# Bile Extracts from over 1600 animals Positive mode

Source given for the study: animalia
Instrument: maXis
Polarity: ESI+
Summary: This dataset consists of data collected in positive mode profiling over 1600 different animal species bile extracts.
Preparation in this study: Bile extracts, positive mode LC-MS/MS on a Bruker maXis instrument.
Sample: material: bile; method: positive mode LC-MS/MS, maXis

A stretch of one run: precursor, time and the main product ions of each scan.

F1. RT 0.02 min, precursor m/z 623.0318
peakList:
  125.9942: 5
  204.9726: 4
  245.9370: 3
  269.9328: 4
  274.9322: 3
  287.9489: 5
  289.9416: 6
  290.9229: 4
  309.9568: 4
  311.9487: 4
  329.9512: 5
  331.9524: 12
  333.9532: 5
  349.9658: 3
  351.9606: 7
  352.9500: 5
  353.9507: 4
  354.9444: 3
  393.9652: 18
  395.9625: 4
  413.9783: 15
  415.9715: 14
  455.9803: 16
  457.9822: 5
  475.9928: 24
  477.9876: 33
  478.9913: 4
  540.0061: 100
  541.0090: 14
  558.0150: 34
  559.0068: 4
  623.0317: 94

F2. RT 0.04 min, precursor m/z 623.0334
peakList:
  125.9930: 6
  204.9739: 4
  247.9320: 5
  269.9390: 4
  287.9552: 4
  289.9451: 7
  290.9294: 5
  291.9425: 4
  309.9602: 4
  311.9506: 6
  329.9627: 3
  331.9539: 15
  333.9516: 4
  351.9599: 12
  352.9427: 3
  353.9501: 6
  391.9787: 4
  393.9688: 26
  395.9659: 4
  413.9781: 16
  415.9730: 16
  416.9559: 3
  455.9884: 20
  457.9822: 7
  475.9946: 24
  477.9886: 47
  478.9840: 6
  540.0062: 100
  541.0095: 13
  557.9198: 3
  558.0160: 30
  559.0181: 4
  623.0323: 97

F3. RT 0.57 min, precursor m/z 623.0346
peakList:
  168.0004: 7
  185.9572: 4
  201.1229: 4
  269.9283: 7
  287.9456: 4
  288.9298: 4
  289.9425: 9
  290.9318: 4
  291.9382: 6
  292.9297: 4
  329.9558: 6
  331.9538: 11
  333.9524: 6
  351.9453: 10
  353.9553: 8
  354.9385: 6
  370.9559: 3
  393.9711: 31
  395.9653: 8
  411.9862: 4
  413.9756: 12
  414.9634: 5
  415.9728: 13
  416.9658: 5
  455.9833: 23
  457.9874: 8
  475.9888: 26
  477.0001: 5
  477.9902: 34
  478.9533: 4
  479.0018: 7
  540.0020: 100
  541.0057: 13
  558.0177: 38
  559.0259: 3
  623.0316: 98

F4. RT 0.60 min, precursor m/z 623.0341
peakList:
  125.9949: 6
  201.1270: 3
  204.9746: 5
  245.9338: 4
  247.9337: 3
  248.9845: 4
  267.9373: 3
  287.9424: 6
  289.9350: 5
  291.9403: 5
  331.9544: 12
  333.9497: 6
  351.9624: 10
  353.9557: 9
  354.9404: 5
  362.1625: 3
  371.9677: 5
  373.9676: 5
  391.9760: 4
  393.9681: 24
  395.9681: 5
  411.9836: 5
  413.9722: 22
  414.9664: 4
  415.9713: 13
  455.9843: 15
  456.9939: 3
  457.9648: 5
  475.9941: 26
  477.0043: 3
  477.9886: 33
  478.9859: 5
  540.0079: 100
  541.0096: 16
  558.0184: 33
  623.0325: 84

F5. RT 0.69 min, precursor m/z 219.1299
peakList:
  101.0566: 5
  103.0713: 4
  110.0717: 96
  111.0669: 16
  121.0881: 4
  130.0541: 6
  130.0677: 6
  130.0857: 7
  132.0524: 4
  136.0814: 5
  138.0528: 7
  139.1155: 5
  144.0672: 7
  148.0649: 5
  156.0766: 100
  157.0820: 15
  157.1325: 9
  158.0136: 4
  160.0975: 5
  163.1083: 5
  166.0575: 8
  174.1219: 4
  175.0841: 7
  175.1210: 9
  178.0862: 6
  184.0923: 5
  185.0955: 5
  185.1253: 4
  191.1226: 5
  192.0727: 5
  193.1387: 4
  197.1112: 5
  202.1089: 10
  205.1002: 6
  207.1116: 5
  207.1307: 5

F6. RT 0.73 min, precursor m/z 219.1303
peakList:
  106.0390: 3
  110.0194: 4
  110.0394: 4
  110.0728: 84
  111.0774: 13
  114.0787: 4
  120.0837: 6
  122.0759: 4
  129.1024: 3
  130.0885: 12
  134.0937: 4
  138.0282: 5
  138.0550: 3
  143.0497: 4
  153.0671: 4
  156.0767: 100
  157.0815: 4
  157.1348: 17
  158.0670: 6
  159.0983: 4
  166.0567: 6
  169.1282: 4
  171.0815: 4
  174.1084: 5
  175.1097: 5
  175.1296: 5
  176.0415: 3
  177.0068: 5
  181.1103: 4
  184.0896: 7
  186.0824: 5
  190.0496: 5
  192.0547: 7
  203.0840: 4
  216.0588: 5
  219.1292: 6

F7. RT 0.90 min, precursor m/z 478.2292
peakList:
  110.0746: 6
  120.0434: 8
  120.0824: 74
  136.0771: 15
  157.0656: 11
  157.0991: 8
  158.0589: 6
  159.0821: 10
  165.1045: 44
  166.0973: 8
  173.0862: 7
  185.0912: 9
  186.0954: 12
  188.0758: 12
  189.0748: 7
  197.1640: 11
  201.1238: 15
  203.1041: 100
  204.1059: 6
  205.0580: 7
  208.0864: 7
  209.0926: 11
  214.0824: 9
  215.1361: 18
  219.1380: 7
  223.0652: 7
  231.0963: 6
  242.0806: 14
  244.1278: 18
  246.1759: 6
  276.1548: 7
  286.1297: 18
  287.0819: 7
  292.1044: 6
  299.0704: 7
  335.1722: 6

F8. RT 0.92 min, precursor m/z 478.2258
peakList:
  110.0694: 9
  116.0714: 6
  120.0394: 6
  120.0785: 100
  121.0894: 14
  148.0641: 12
  156.0635: 9
  159.0864: 8
  165.1042: 51
  166.0431: 9
  180.1233: 7
  181.0948: 8
  186.0909: 9
  203.0421: 9
  203.1025: 82
  204.1058: 18
  205.1018: 8
  209.0924: 10
  215.1297: 10
  219.1166: 7
  221.1375: 7
  225.0297: 8
  242.0779: 33
  243.0674: 8
  244.1354: 14
  247.1319: 9
  248.1339: 11
  259.1108: 19
  262.1306: 7
  262.1532: 10
  276.1362: 9
  286.0908: 10
  286.1189: 19
  290.1034: 7
  313.1497: 8
  356.0908: 6

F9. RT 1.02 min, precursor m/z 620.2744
peakList:
  168.0011: 3
  204.9699: 4
  245.0917: 7
  248.9823: 4
  265.1139: 4
  269.9355: 4
  274.9357: 4
  287.9460: 4
  289.9426: 8
  290.9284: 4
  291.9350: 4
  292.9263: 5
  298.1758: 4
  311.9554: 3
  329.9556: 5
  331.9553: 14
  333.9495: 5
  351.9610: 9
  352.9342: 4
  353.9532: 5
  362.1704: 10
  373.9604: 5
  393.9707: 25
  395.9577: 5
  413.9745: 13
  415.9716: 15
  455.9926: 23
  457.9828: 6
  475.9933: 25
  477.9873: 40
  478.9827: 5
  494.0098: 3
  540.0058: 100
  541.0082: 10
  558.0181: 34
  559.0299: 3

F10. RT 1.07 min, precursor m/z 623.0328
peakList:
  125.9904: 5
  245.9379: 4
  269.9348: 5
  274.9351: 5
  287.9486: 5
  289.9399: 7
  290.9262: 6
  291.9406: 5
  292.9236: 4
  309.9502: 4
  329.9581: 5
  331.9496: 11
  333.9468: 6
  349.9604: 4
  351.9571: 9
  352.9463: 4
  353.9544: 4
  362.1660: 6
  373.9632: 7
  391.9739: 4
  393.9672: 20
  395.9703: 3
  413.9786: 20
  415.9709: 17
  455.9888: 27
  457.9840: 7
  475.9909: 28
  476.9827: 4
  477.9913: 40
  478.9786: 4
  540.0055: 100
  541.0085: 12
  557.9234: 4
  558.0181: 31
  559.0230: 5
  623.0332: 91

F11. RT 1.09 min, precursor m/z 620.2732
peakList:
  245.0954: 4
  245.9364: 3
  274.9338: 4
  287.9549: 4
  289.9469: 7
  290.9235: 3
  291.9396: 4
  309.9507: 3
  329.9573: 7
  331.9510: 12
  351.9582: 9
  353.9577: 5
  362.1749: 7
  371.9694: 4
  373.9643: 6
  393.9698: 18
  395.9707: 4
  413.9778: 11
  415.9701: 14
  416.9550: 5
  455.9875: 13
  457.9785: 5
  475.9941: 20
  477.9904: 37
  540.0065: 100
  541.0127: 9
  558.0197: 29
  559.0069: 3

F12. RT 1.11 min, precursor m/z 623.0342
peakList:
  245.1017: 3
  245.9391: 3
  267.9414: 3
  269.9333: 5
  287.9476: 7
  289.9443: 9
  290.9278: 4
  291.9354: 3
  309.9499: 4
  311.9465: 3
  329.9595: 5
  331.9501: 13
  333.9502: 4
  351.9572: 8
  352.9455: 5
  353.9514: 5
  362.1718: 3
  373.9684: 4
  391.9691: 3
  393.9683: 21
  395.9611: 5
  413.9745: 11
  415.9734: 13
  455.9842: 18
  456.9948: 3
  457.9739: 6
  475.9962: 25
  476.9966: 5
  477.9905: 49
  478.9806: 5
  539.8817: 3
  540.0049: 100
  541.0087: 11
  558.0204: 27
  623.0312: 89

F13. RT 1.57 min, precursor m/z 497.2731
peakList:
  98.0640: 5
  110.0725: 5
  126.0541: 5
  141.0645: 6
  147.0510: 3
  152.0384: 5
  158.0904: 3
  167.1169: 3
  170.1207: 3
  186.0859: 17
  199.1757: 4
  210.1046: 3
  212.1062: 5
  215.1379: 100
  216.1406: 11
  225.0933: 3
  236.0789: 5
  238.0600: 4
  241.0594: 3
  245.1136: 3
  290.0925: 3
  296.0971: 3
  312.1366: 9
  312.1900: 84
  313.1890: 12
  367.0931: 3
  380.1700: 4
  420.2206: 3

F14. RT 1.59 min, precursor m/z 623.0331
peakList:
  123.9978: 3
  125.9921: 5
  204.9767: 4
  248.9787: 3
  269.9363: 5
  287.9475: 6
  289.9430: 10
  290.9260: 5
  291.9452: 3
  329.9536: 4
  331.9550: 12
  333.9512: 4
  351.9565: 8
  352.9446: 6
  353.9591: 6
  354.9382: 3
  371.9679: 4
  373.9614: 8
  393.9715: 22
  395.9655: 4
  411.9820: 4
  413.9714: 15
  414.9648: 4
  415.9724: 11
  416.9541: 3
  455.9859: 19
  457.9806: 8
  475.9937: 24
  477.9894: 38
  478.9909: 5
  540.0062: 100
  541.0039: 9
  558.0176: 37
  559.0179: 4
  602.0270: 4
  623.0325: 83

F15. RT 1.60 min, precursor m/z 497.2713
peakList:
  126.0488: 9
  127.0536: 4
  136.0754: 3
  141.0668: 6
  146.0555: 4
  159.0772: 4
  184.1124: 7
  186.0860: 17
  187.0359: 4
  187.0843: 4
  195.1127: 6
  196.1126: 5
  204.0411: 4
  207.0818: 3
  213.1303: 6
  215.1414: 100
  216.0746: 3
  216.1437: 16
  217.1496: 3
  221.0926: 6
  225.1040: 4
  233.0874: 4
  238.1041: 5
  238.1276: 6
  242.1063: 4
  250.0774: 4
  263.0873: 3
  283.1187: 4
  303.0905: 3
  312.1927: 83
  313.1946: 16
  320.0925: 4
  324.1497: 4
  416.0895: 3
  434.2156: 5
  457.0514: 3

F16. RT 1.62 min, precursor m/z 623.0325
peakList:
  125.9924: 5
  204.9732: 4
  245.9369: 3
  269.9383: 7
  274.9289: 3
  287.9473: 6
  288.9397: 3
  289.9424: 7
  290.9308: 4
  291.9420: 5
  311.9485: 4
  329.9580: 6
  331.9518: 12
  333.9498: 4
  349.9612: 6
  351.9623: 10
  353.9445: 3
  373.9637: 4
  391.9752: 5
  393.9705: 27
  395.9686: 5
  411.9834: 3
  413.9751: 17
  415.9748: 14
  455.9879: 20
  457.9818: 7
  475.9963: 27
  477.9880: 42
  478.9795: 6
  540.0068: 100
  541.0090: 12
  557.9410: 5
  558.0170: 34
  559.0193: 4
  623.0281: 95

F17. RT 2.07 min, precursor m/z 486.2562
peakList:
  103.0588: 5
  124.0311: 4
  127.0903: 5
  155.0901: 4
  157.0349: 3
  170.0798: 4
  173.0572: 3
  173.0928: 75
  174.0984: 14
  174.1251: 4
  185.0812: 4
  187.1069: 100
  188.1104: 9
  191.0953: 4
  197.0943: 5
  201.0891: 4
  204.0219: 4
  215.0983: 24
  216.1054: 9
  244.1194: 6
  247.0671: 4
  286.0684: 4
  289.0722: 5
  300.1502: 4
  305.1317: 4
  314.1533: 5
  337.0602: 4
  367.2177: 4
  415.2045: 4
  422.2210: 5
  441.2458: 4
  467.2533: 5

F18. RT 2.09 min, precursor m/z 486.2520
peakList:
  102.0584: 6
  127.0612: 3
  129.1080: 4
  132.1013: 3
  159.0857: 3
  163.0741: 3
  169.1000: 5
  173.0593: 8
  173.0925: 68
  174.0957: 9
  187.0209: 3
  187.0542: 4
  187.1084: 100
  188.1107: 10
  194.8991: 3
  197.0958: 4
  197.1272: 4
  198.1351: 5
  207.0814: 4
  211.0809: 3
  213.1309: 3
  215.1034: 33
  216.1013: 7
  217.1000: 4
  217.1205: 4
  224.0332: 3
  224.1168: 3
  225.0136: 3
  242.0567: 3
  243.1350: 6
  255.0674: 6
  272.1448: 4
  272.1682: 3
  354.0394: 3
  381.1072: 3
  483.2583: 3

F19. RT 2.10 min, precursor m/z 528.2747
peakList:
  102.0568: 5
  114.0689: 6
  127.0833: 6
  128.0731: 7
  129.1019: 7
  132.0948: 8
  147.0764: 6
  155.0433: 17
  155.0811: 5
  172.0688: 26
  173.0718: 9
  180.0785: 7
  183.1518: 20
  184.0720: 12
  186.0893: 9
  198.0905: 10
  199.0801: 6
  203.1067: 7
  210.0914: 12
  217.0829: 7
  226.0757: 9
  226.1213: 8
  227.0761: 5
  229.0704: 10
  229.1532: 100
  230.1576: 16
  243.1081: 14
  245.1080: 10
  255.1097: 11
  256.1237: 6
  269.1143: 6
  270.1132: 7
  282.1218: 5
  284.1020: 6
  286.1527: 16
  300.1367: 6

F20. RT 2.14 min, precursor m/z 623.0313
peakList:
  168.0038: 4
  204.9713: 4
  269.9386: 5
  287.9457: 5
  289.9431: 9
  290.9264: 5
  291.9373: 4
  292.9223: 5
  309.9513: 4
  329.9649: 4
  331.9541: 12
  333.9513: 5
  351.9592: 11
  352.9494: 5
  353.9545: 6
  373.9621: 5
  391.9735: 5
  393.9704: 26
  395.9595: 4
  411.9822: 4
  413.9764: 15
  415.9751: 17
  455.9864: 24
  457.9880: 5
  475.9932: 28
  477.0036: 5
  477.9120: 4
  477.9886: 42
  478.9871: 4
  494.0083: 4
  539.8839: 4
  540.0041: 100
  541.0112: 12
  557.9302: 4
  558.0155: 38
  623.0315: 89

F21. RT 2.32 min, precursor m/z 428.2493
peakList:
  114.0630: 8
  116.0737: 4
  120.0830: 5
  127.0856: 4
  129.0695: 4
  137.0474: 9
  140.0736: 4
  141.1028: 19
  152.0996: 4
  157.0947: 7
  167.0885: 4
  168.1096: 4
  169.0925: 16
  169.1363: 10
  184.0192: 4
  186.1222: 48
  187.0965: 4
  191.1216: 4
  194.1163: 4
  197.1338: 9
  203.1009: 4
  203.1232: 4
  214.1224: 7
  215.1388: 100
  216.1456: 6
  217.1156: 12
  225.1210: 4
  228.1362: 6
  229.0975: 5
  229.1527: 5
  249.1263: 5
  253.0864: 5
  264.1092: 5
  283.1137: 4
  314.1801: 4
  366.1522: 5

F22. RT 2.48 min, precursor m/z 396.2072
peakList:
  101.0751: 4
  110.0689: 8
  116.0765: 7
  120.0601: 4
  120.0797: 8
  126.0586: 5
  130.0490: 5
  136.0711: 5
  142.1220: 13
  152.0528: 4
  152.1120: 4
  156.0836: 4
  160.0727: 4
  166.0575: 4
  167.0836: 7
  182.0786: 7
  185.1020: 4
  187.1441: 100
  188.1473: 7
  192.0959: 5
  193.1048: 5
  210.1255: 5
  213.0871: 4
  213.1186: 11
  215.1381: 14
  227.0903: 4
  229.1514: 10
  230.1148: 5
  242.0940: 4
  255.1488: 5
  256.0974: 4
  323.1891: 4
  341.1779: 5
  352.1851: 4
  380.1357: 4
  396.2081: 5

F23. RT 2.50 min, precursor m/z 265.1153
peakList:
  103.0566: 17
  110.0707: 5
  114.0559: 7
  116.0734: 28
  120.0824: 100
  121.0825: 9
  122.0866: 6
  124.0846: 4
  130.0686: 7
  135.0847: 4
  136.0828: 4
  136.1265: 5
  140.0716: 4
  141.0694: 4
  145.0964: 4
  150.0925: 5
  153.0878: 5
  155.0943: 4
  156.0745: 6
  161.1058: 5
  186.0888: 4
  191.1142: 5
  193.1711: 6
  195.0673: 5
  200.0643: 4
  201.0345: 4
  203.1035: 6
  217.1087: 8
  220.1299: 4
  224.0865: 5
  224.1217: 7
  225.0476: 4
  228.1066: 4
  231.0861: 4
  246.1117: 5
  263.1837: 4

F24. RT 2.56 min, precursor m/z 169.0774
peakList:
  115.0290: 1
  115.0559: 11
  121.9914: 1
  123.0819: 1
  141.0378: 1
  141.0552: 2
  142.0638: 7
  155.0539: 1
  169.0765: 100

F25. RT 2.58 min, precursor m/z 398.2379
peakList:
  110.0649: 10
  126.0515: 12
  130.0921: 9
  140.0738: 9
  141.1033: 24
  156.0767: 10
  169.0958: 25
  173.0872: 9
  175.1163: 52
  187.0875: 9
  187.1062: 11
  187.1439: 18
  192.1078: 10
  197.1354: 10
  199.1074: 24
  199.1788: 100
  200.1859: 19
  213.0817: 9
  215.1394: 18
  221.1202: 9
  225.0990: 14
  227.1017: 18
  227.1749: 20
  229.1573: 36
  237.1229: 17
  240.1329: 9
  245.1061: 9
  255.1328: 9
  256.1439: 9
  304.1580: 11
  308.1804: 9
  341.1615: 15
  342.1571: 15
  384.1848: 21
  385.1826: 11
  396.1612: 10

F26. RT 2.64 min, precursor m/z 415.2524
peakList:
  120.0861: 8
  127.0918: 9
  129.0910: 7
  139.0870: 16
  140.0751: 8
  155.1195: 11
  156.0735: 8
  157.0644: 7
  157.0971: 85
  158.0960: 13
  159.1164: 8
  167.0819: 88
  172.0538: 7
  173.1273: 61
  174.1325: 25
  175.0570: 7
  175.1108: 7
  183.0753: 10
  183.1075: 11
  185.0919: 100
  186.0929: 10
  187.0978: 15
  190.0883: 7
  197.1258: 7
  201.1226: 61
  211.1318: 7
  212.0666: 7
  213.0956: 10
  215.1355: 8
  229.1507: 10
  231.1673: 19
  233.1016: 9
  241.1368: 7
  252.1677: 10
  280.1617: 13
  298.1721: 16

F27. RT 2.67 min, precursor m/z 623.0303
peakList:
  125.9918: 6
  231.0989: 5
  245.9379: 5
  287.9436: 7
  289.9461: 7
  290.9240: 4
  291.9330: 4
  331.9557: 15
  349.9653: 5
  351.9587: 7
  352.9377: 3
  353.9575: 7
  371.9703: 4
  373.9625: 5
  393.9705: 25
  395.9576: 4
  413.9736: 15
  415.9716: 15
  455.9885: 15
  457.9802: 8
  475.9925: 28
  477.9070: 4
  477.9899: 37
  478.9766: 4
  540.0068: 100
  541.0126: 13
  558.0200: 34
  559.0162: 6
  623.0330: 92

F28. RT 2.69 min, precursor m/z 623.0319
peakList:
  125.9914: 5
  204.9785: 6
  245.9406: 4
  247.9309: 5
  269.9336: 4
  274.9281: 4
  289.9404: 7
  290.9216: 5
  291.9398: 6
  309.9447: 4
  311.9404: 5
  329.9525: 4
  331.9532: 11
  349.9625: 4
  351.9580: 11
  352.9473: 4
  353.9560: 7
  371.9611: 4
  373.9623: 6
  393.9695: 27
  395.9596: 4
  411.9849: 4
  413.9768: 17
  415.9744: 10
  455.9876: 24
  457.9844: 10
  475.9922: 20
  476.9996: 4
  477.9897: 48
  478.9740: 5
  540.0073: 98
  541.0009: 12
  558.0193: 36
  559.0074: 5
  602.0304: 4
  623.0338: 100

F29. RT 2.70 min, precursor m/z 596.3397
peakList:
  110.0720: 6
  129.1009: 6
  167.1182: 8
  169.1056: 4
  169.1337: 29
  170.1406: 5
  180.0996: 5
  182.0851: 5
  186.0893: 21
  187.0984: 5
  195.1068: 4
  197.1277: 39
  209.0942: 5
  215.1283: 5
  217.1203: 5
  217.1605: 7
  221.0998: 5
  238.1227: 4
  261.1274: 4
  263.1321: 6
  266.1112: 4
  266.1866: 6
  283.1403: 6
  284.1163: 4
  288.1186: 4
  294.1789: 15
  295.1849: 8
  312.1918: 15
  314.2004: 26
  315.1914: 4
  325.1961: 5
  363.1591: 4
  380.1779: 4
  411.1685: 6
  411.2578: 100
  412.2628: 28

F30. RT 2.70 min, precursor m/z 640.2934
peakList:
  110.0762: 6
  130.0535: 9
  136.0821: 8
  147.0742: 7
  167.0800: 7
  187.0728: 14
  201.1243: 6
  204.0956: 15
  209.0944: 6
  213.0869: 28
  215.1274: 6
  217.1086: 6
  225.1212: 6
  227.0957: 9
  242.1113: 10
  251.0998: 8
  266.1148: 6
  269.1297: 7
  270.1036: 14
  270.1472: 8
  283.1389: 6
  298.1657: 6
  301.1117: 9
  310.1681: 6
  315.1132: 7
  319.1190: 11
  320.1328: 8
  325.1344: 6
  353.1386: 8
  378.1120: 7
  398.1657: 22
  399.1478: 10
  416.1758: 100
  417.1679: 9
  436.1675: 6
  638.3024: 7

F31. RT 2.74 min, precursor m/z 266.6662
peakList:
  110.0740: 8
  112.0885: 21
  113.0773: 6
  115.0881: 9
  120.0779: 10
  124.0859: 14
  129.1031: 7
  136.0649: 7
  157.1096: 9
  166.0856: 6
  167.1083: 8
  167.1198: 8
  170.0920: 9
  175.1219: 10
  177.1030: 6
  178.0736: 100
  185.1053: 15
  192.1137: 6
  194.1134: 14
  195.1129: 15
  201.0893: 6
  209.1403: 11
  211.1295: 7
  224.0791: 21
  225.0816: 8
  225.1629: 14
  236.1378: 9
  237.1319: 10
  250.1496: 5
  251.1593: 6
  253.1654: 55
  254.1653: 20
  255.1518: 13
  263.1371: 40
  264.1391: 7
  265.1409: 6

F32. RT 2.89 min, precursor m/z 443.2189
peakList:
  110.0709: 14
  120.0807: 47
  126.0566: 23
  130.0529: 15
  136.0744: 18
  148.0606: 51
  167.1245: 14
  169.0786: 15
  169.0952: 20
  183.1125: 22
  186.1261: 39
  187.1038: 22
  195.1119: 43
  197.1322: 21
  200.1036: 16
  200.1391: 15
  201.0890: 19
  201.1250: 21
  214.1215: 30
  215.1380: 25
  217.1285: 14
  219.1511: 61
  228.1395: 16
  229.1536: 100
  230.1557: 14
  233.0935: 12
  241.0819: 35
  247.1472: 23
  259.0899: 40
  266.1509: 42
  268.1510: 15
  298.1369: 15
  335.2067: 20
  363.2005: 51
  367.1985: 17
  395.1858: 23

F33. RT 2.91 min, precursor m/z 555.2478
peakList:
  116.0729: 4
  120.0811: 17
  126.0557: 5
  130.0513: 3
  136.0752: 4
  148.0618: 7
  156.0706: 3
  167.0704: 4
  167.1221: 4
  169.1334: 8
  175.0897: 4
  180.0609: 5
  180.1014: 100
  181.1059: 11
  184.0761: 4
  195.1125: 11
  197.1282: 12
  201.1198: 3
  203.1182: 13
  213.1245: 59
  214.1263: 8
  219.1494: 13
  229.1532: 5
  231.1111: 11
  244.0982: 4
  247.1422: 6
  261.1262: 17
  262.1309: 4
  267.1146: 14
  295.1210: 11
  296.1210: 5
  310.1760: 36
  311.1787: 9
  344.1775: 3
  378.1635: 7
  442.1618: 5

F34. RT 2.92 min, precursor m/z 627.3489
peakList:
  98.0591: 3
  120.0835: 6
  126.0534: 9
  129.1060: 4
  143.1195: 3
  167.1205: 8
  187.1085: 47
  188.1147: 4
  195.1120: 25
  197.1263: 4
  201.1203: 5
  217.1333: 3
  219.1473: 14
  220.1469: 3
  229.1498: 3
  245.1192: 4
  247.1415: 17
  284.1603: 87
  285.1663: 11
  286.1660: 4
  344.1995: 4
  381.2094: 100
  382.2148: 22
  383.1942: 3
  383.2106: 4
  400.2167: 5
  624.0452: 4

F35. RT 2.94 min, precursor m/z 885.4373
peakList:
  126.0572: 4
  167.1175: 4
  247.1447: 8
  445.1908: 7
  492.2497: 5
  542.2493: 25
  543.2391: 6
  639.1458: 5
  639.2996: 100
  640.3010: 34
  641.3105: 8
  885.4368: 8

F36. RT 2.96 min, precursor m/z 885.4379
peakList:
  126.0576: 4
  195.1087: 3
  247.1419: 6
  344.1956: 3
  441.2484: 4
  445.1934: 10
  492.2369: 3
  542.2453: 27
  543.2521: 8
  639.2997: 100
  640.2139: 4
  640.2979: 35
  641.3116: 8
  885.4405: 5

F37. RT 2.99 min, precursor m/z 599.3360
peakList:
  110.0728: 9
  126.0559: 7
  129.1013: 9
  155.0811: 15
  171.1498: 8
  173.0926: 83
  174.0995: 8
  195.1078: 8
  199.1107: 6
  201.1261: 26
  213.1220: 8
  215.0993: 16
  215.1360: 9
  217.1106: 6
  219.1157: 6
  229.1168: 100
  229.1537: 19
  230.1242: 10
  272.1594: 11
  282.1895: 6
  283.1031: 6
  283.1541: 6
  286.1765: 15
  287.1436: 6
  287.1770: 7
  300.1554: 6
  300.1918: 10
  314.1712: 8
  326.1676: 10
  328.1875: 70
  329.1902: 19
  354.1678: 6
  366.2255: 6
  399.2542: 8
  427.2565: 11
  597.3120: 6

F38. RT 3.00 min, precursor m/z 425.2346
peakList:
  114.0594: 8
  116.0761: 8
  120.0818: 25
  129.1042: 25
  136.0766: 12
  155.0813: 9
  156.0788: 12
  159.0766: 13
  169.1346: 28
  173.0500: 7
  173.0678: 9
  183.1473: 18
  185.0984: 11
  185.1660: 26
  187.0724: 11
  195.0751: 7
  196.0721: 8
  197.1315: 35
  200.1058: 8
  211.1477: 11
  213.1620: 10
  215.1392: 100
  216.1415: 10
  226.1201: 8
  229.1558: 27
  233.1232: 8
  235.1144: 7
  248.1262: 13
  249.1300: 9
  253.1243: 9
  272.1396: 9
  302.1020: 12
  406.2216: 8
  423.1668: 10
  423.2026: 17
  423.2420: 8

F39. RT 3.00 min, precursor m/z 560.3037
peakList:
  110.0721: 8
  120.0797: 13
  126.0540: 7
  129.1036: 15
  136.0790: 8
  143.1231: 5
  157.1030: 6
  157.1355: 5
  166.0496: 5
  171.1198: 7
  185.0521: 5
  185.1240: 10
  187.1457: 5
  196.1195: 6
  197.1311: 5
  201.1219: 15
  203.1024: 91
  212.1082: 6
  213.1220: 8
  213.1545: 5
  215.1357: 6
  216.1453: 5
  217.0774: 5
  229.1528: 26
  230.1511: 5
  231.1014: 8
  233.1362: 5
  233.1695: 6
  241.0818: 5
  253.1140: 5
  259.0879: 7
  271.1064: 5
  300.0964: 6
  300.1546: 100
  301.1472: 7
  328.1857: 5

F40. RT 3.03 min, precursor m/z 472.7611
peakList:
  110.0684: 20
  116.0710: 12
  120.0835: 28
  129.0992: 20
  136.0761: 21
  143.1187: 12
  156.0760: 17
  159.0788: 12
  166.0898: 11
  171.1192: 13
  183.1137: 12
  186.1260: 13
  187.1074: 18
  192.0999: 65
  197.1298: 20
  211.1198: 14
  211.1461: 14
  213.0905: 12
  213.1243: 100
  215.1288: 22
  227.1114: 13
  228.0980: 11
  228.1246: 12
  229.1131: 22
  229.1542: 38
  231.0988: 17
  235.1214: 27
  237.1268: 12
  238.1093: 15
  242.1498: 16
  253.1270: 48
  254.1178: 13
  254.1306: 14
  288.1790: 15
  470.2920: 11
  471.2562: 12
